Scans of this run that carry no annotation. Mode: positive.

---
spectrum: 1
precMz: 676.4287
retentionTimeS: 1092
mz: [119.0855,184.0730,674.5116,676.4270]
I: [60,116,38,1000]

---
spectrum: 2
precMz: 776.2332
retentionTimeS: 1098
mz: [73.0472,184.0735,204.0860,223.0636,266.9993,281.0513,285.0098,297.0823,299.0622,341.0183,355.0700,356.0706,359.0278,371.1010,372.1018,373.0995,445.1198,446.1207]
I: [377,185,168,532,328,526,242,187,313,329,890,282,239,1000,318,159,418,161]

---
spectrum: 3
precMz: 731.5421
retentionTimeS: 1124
mz: [86.0969,119.0856,120.0894,124.9993,184.0733,185.0771,731.5411]
I: [42,120,43,34,1000,56,90]

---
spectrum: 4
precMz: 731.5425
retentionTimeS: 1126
mz: [86.0962,119.0857,120.0884,125.0001,184.0734,185.0769,728.5385,731.5419]
I: [33,148,54,31,1000,74,32,84]

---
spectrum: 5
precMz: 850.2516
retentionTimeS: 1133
mz: [73.0472,223.0636,266.9987,281.0512,285.0098,297.0826,299.0616,341.0189,355.0703,356.0706,357.0689,359.0296,371.1011,372.1022,373.0992,429.0887,445.1202,446.1196]
I: [224,344,202,327,187,102,234,259,1000,336,150,196,583,185,97,107,274,106]

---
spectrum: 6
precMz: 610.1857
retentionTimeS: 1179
mz: [73.0474,147.0655,149.0451,221.0847,222.0845,239.0952,266.9989,267.9991,281.0515,282.0521,285.0099,299.0619,344.9768,355.0701,356.0705,357.0686,400.9849,610.1833]
I: [619,335,308,505,95,242,426,94,342,94,312,247,63,1000,321,176,167,674]

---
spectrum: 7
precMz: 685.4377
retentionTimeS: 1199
mz: [496.2692,665.4639,685.4360]
I: [30,27,1000]

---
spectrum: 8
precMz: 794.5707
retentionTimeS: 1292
mz: [184.0736,185.0765,794.5697]
I: [1000,51,160]

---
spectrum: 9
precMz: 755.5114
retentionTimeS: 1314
mz: [109.1012,146.9816,184.0733,495.4762]
I: [61,110,1000,230]

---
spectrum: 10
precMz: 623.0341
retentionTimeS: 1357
mz: [475.9934,477.9890,540.0061,558.0161,623.0323]
I: [307,422,770,335,1000]

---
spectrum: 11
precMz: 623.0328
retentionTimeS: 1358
mz: [393.9699,475.9954,477.9884,540.0065,558.0159,623.0338]
I: [420,387,543,965,491,1000]

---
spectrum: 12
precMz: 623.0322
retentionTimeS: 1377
mz: [393.9709,475.9951,477.9903,540.0049,558.0162,623.0320]
I: [349,306,478,1000,391,998]

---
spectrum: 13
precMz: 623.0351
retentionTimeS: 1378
mz: [393.9696,475.9930,477.9897,540.0060,623.0327]
I: [450,400,519,965,1000]

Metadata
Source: Aplysina (sponge)
Study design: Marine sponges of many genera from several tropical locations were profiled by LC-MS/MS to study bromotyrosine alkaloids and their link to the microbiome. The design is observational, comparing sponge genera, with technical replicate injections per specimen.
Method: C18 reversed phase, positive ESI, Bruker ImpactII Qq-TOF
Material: frozen sponge tissue
Extract: dichloromethane-methanol (1:1)
Project: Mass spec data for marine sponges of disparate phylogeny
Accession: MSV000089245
